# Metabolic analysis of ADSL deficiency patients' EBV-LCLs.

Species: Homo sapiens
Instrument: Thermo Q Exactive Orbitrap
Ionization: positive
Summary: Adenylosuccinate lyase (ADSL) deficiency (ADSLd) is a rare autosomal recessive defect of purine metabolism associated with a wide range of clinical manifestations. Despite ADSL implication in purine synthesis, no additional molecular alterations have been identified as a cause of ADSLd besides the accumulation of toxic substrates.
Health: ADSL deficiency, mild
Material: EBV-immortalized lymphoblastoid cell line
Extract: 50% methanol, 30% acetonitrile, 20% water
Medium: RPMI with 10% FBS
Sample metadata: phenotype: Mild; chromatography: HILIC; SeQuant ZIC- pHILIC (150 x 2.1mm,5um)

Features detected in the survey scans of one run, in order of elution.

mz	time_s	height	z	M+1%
168.066	900	7.6e4	-	-
272.186	900	7.4e4	-	-
111.067	902	1.9e5	-	-
238.898	902	1.6e5	-	-
118.082	902	8.2e4	-	-
712.363	906	8.3e4	-	-
98.984	908	4.0e5	-	-
140.021	908	1.4e5	-	-
140.071	908	1.0e5	-	-
172.133	909	9.3e4	-	-
98.984	915	4.0e5	-	-
117.102	916	7.3e4	-	-
151.112	917	8.7e4	-	-
155.118	917	8.0e4	-	-
205.118	921	9.6e4	-	-
222.921	922	7.5e4	-	-
160.181	923	2.4e5	-	-
130.086	925	5.0e5	-	-
162.113	925	8.9e4	-	-
228.084	926	1.2e5	-	-
140.071	926	9.4e4	-	-
98.984	927	3.7e5	-	-
170.081	929	1.8e5	-	-
226.069	930	1.7e5	-	-
226.180	930	8.6e4	-	-
350.327	930	7.2e4	-	-
621.068	931	7.6e4	-	-
126.091	931	7.5e4	-	-
828.755	934	8.3e4	-	-
98.984	936	3.9e5	-	-
360.047	936	1.4e5	-	-
180.045	937	8.4e5	-	-
154.044	937	8.1e4	-	-
105.954	937	7.8e4	-	-
610.183	940	7.9e4	-	-
209.154	941	9.0e4	-	-
188.176	942	2.5e5	-	-
212.128	944	1.4e5	-	-
251.175	944	1.2e5	-	-
102.055	944	1.2e5	-	-
242.158	944	1.0e5	-	-
85.051	944	1.0e5	-	-
275.258	944	9.9e4	-	-
237.196	944	9.6e4	-	-
252.163	944	9.2e4	-	-
183.113	944	8.9e4	-	-
164.067	945	8.0e5	-	-
123.040	945	6.0e5	-	-
197.101	945	3.7e5	-	-
173.092	945	2.2e5	-	-
212.087	945	2.1e5	-	-
236.149	945	1.1e5	-	-
109.076	945	9.9e4	-	-
215.023	945	9.7e4	-	-
225.148	945	9.2e4	-	-
181.097	945	8.2e4	-	-
206.140	945	7.5e4	-	-
256.154	945	7.3e4	-	-
139.050	946	1.4e5	-	-
212.064	946	1.0e5	-	-
157.109	946	1.0e5	-	-
168.066	946	8.7e4	-	-
155.107	946	8.7e4	-	-
315.158	946	7.7e4	-	-
214.107	946	7.5e4	-	-
195.138	946	7.2e4	-	-
175.142	948	2.8e5	-	-
182.118	948	8.5e4	-	-
130.098	949	5.2e5	-	-
158.093	949	5.1e5	-	-
368.196	949	2.2e5	-	-
349.231	949	1.9e5	-	-
828.589	949	1.4e5	-	-
710.506	949	1.2e5	-	-
318.264	949	9.8e4	-	-
283.175	949	7.5e4	-	-
387.211	950	2.5e5	-	-
219.083	950	1.4e5	-	-
70.064	950	1.1e5	-	-
154.044	950	1.0e5	-	-
267.159	950	9.2e4	-	-
128.082	951	9.6e4	-	-
262.144	951	8.7e4	-	-
146.165	953	5.8e5	-	-
175.125	953	5.7e5	-	-
98.984	953	4.3e5	-	-
229.118	953	1.2e5	-	-
125.038	953	1.1e5	-	-
155.082	953	1.1e5	-	-
140.071	953	1.0e5	-	-
145.108	954	1.9e5	-	-
127.098	954	1.8e5	-	-
155.070	954	8.4e4	-	-
292.198	954	7.5e4	-	-
224.128	954	7.5e4	-	-
139.050	955	1.1e5	-	-
257.933	955	8.7e4	-	-
88.076	956	9.4e5	-	-
125.071	956	9.0e5	-	-
621.569	956	1.1e5	-	-
109.101	956	8.0e4	-	-
97.991	958	6.7e5	-	-
240.142	958	3.3e5	-	-
143.011	958	8.6e4	-	-
621.444	959	1.5e5	-	-
170.118	959	1.3e5	-	-
252.159	960	7.7e4	-	-
237.170	960	7.5e4	-	-
98.984	962	4.0e5	-	-
139.050	962	1.3e5	-	-
138.091	962	8.6e4	-	-
189.135	963	6.2e5	-	-
709.648	963	8.4e4	-	-
174.076	964	1.5e5	-	-
166.065	965	1.2e5	-	-
187.097	965	7.2e4	-	-
272.186	967	7.6e4	-	-
155.118	967	7.4e4	-	-
181.097	967	7.2e4	-	-
183.102	968	1.2e5	-	-
280.164	968	8.7e4	-	-
98.984	973	3.7e5	-	-
157.029	974	2.1e5	-	-
268.154	974	8.7e4	-	-
174.113	975	1.5e5	-	-
337.899	977	1.5e5	-	-
218.186	978	2.9e5	-	-
520.333	979	9.6e4	-	-
709.648	979	9.2e4	-	-
405.200	981	2.1e5	-	-
231.134	981	8.2e4	-	-
98.984	982	4.0e5	-	-
154.086	984	1.2e5	-	-
140.071	984	1.0e5	-	-
129.127	984	7.3e4	-	-
223.097	986	1.1e5	-	-
212.087	987	1.7e5	-	-
115.087	987	7.2e4	-	-
621.570	988	7.7e4	-	-
244.079	988	7.2e4	-	-
193.095	990	1.5e5	-	-
118.090	990	1.2e5	-	-
98.984	991	4.4e5	-	-
621.444	991	1.5e5	-	-
165.068	991	1.0e5	-	-
372.186	991	9.3e4	-	-
153.066	991	8.6e4	-	-
241.144	991	7.9e4	-	-
168.066	992	8.3e4	-	-
212.112	993	7.2e4	-	-
124.076	995	8.3e4	-	-
282.170	995	7.3e4	-	-
98.984	996	4.3e5	-	-
476.307	996	1.6e5	-	-
621.194	998	8.3e4	-	-
196.097	998	8.3e4	-	-
358.050	1000	1.3e5	-	-
710.507	1000	9.4e4	-	-
162.984	1001	1.3e5	-	-
164.981	1001	9.4e4	-	-
140.071	1002	9.6e4	-	-
269.111	1006	8.1e4	-	-
139.050	1007	1.2e5	-	-
104.082	1007	1.1e5	-	-
126.091	1007	7.5e4	-	-
141.091	1007	7.3e4	-	-
171.102	1010	7.7e4	-	-
621.193	1011	8.5e4	-	-
124.041	1016	8.5e4	-	-
828.590	1018	7.3e4	-	-
254.994	1019	7.4e4	-	-
164.128	1021	7.7e4	-	-
188.128	1023	9.7e4	-	-
254.139	1024	7.6e4	-	-
329.012	1026	1.4e5	-	-
98.984	1028	4.2e5	-	-
141.051	1028	2.2e5	-	-
177.055	1028	1.3e5	-	-
212.109	1028	9.3e4	-	-
621.192	1029	1.0e5	-	-
226.069	1031	1.5e5	-	-
98.060	1031	7.2e4	-	-
167.082	1034	1.1e5	-	-
158.165	1034	8.1e4	-	-
225.085	1034	7.9e4	-	-
87.044	1035	7.5e4	-	-
205.086	1035	7.3e4	-	-
710.506	1035	7.3e4	-	-
89.060	1035	7.2e4	-	-
98.984	1037	3.9e5	-	-
118.091	1037	7.3e4	-	-
173.081	1045	1.5e5	-	-
256.166	1047	2.4e5	-	-
228.084	1048	1.2e5	-	-
828.423	1049	1.1e5	-	-
169.086	1053	8.1e4	-	-
139.050	1054	1.2e5	-	-
98.984	1057	3.7e5	-	-
266.897	1057	1.0e5	-	-
143.040	1058	2.0e5	-	-
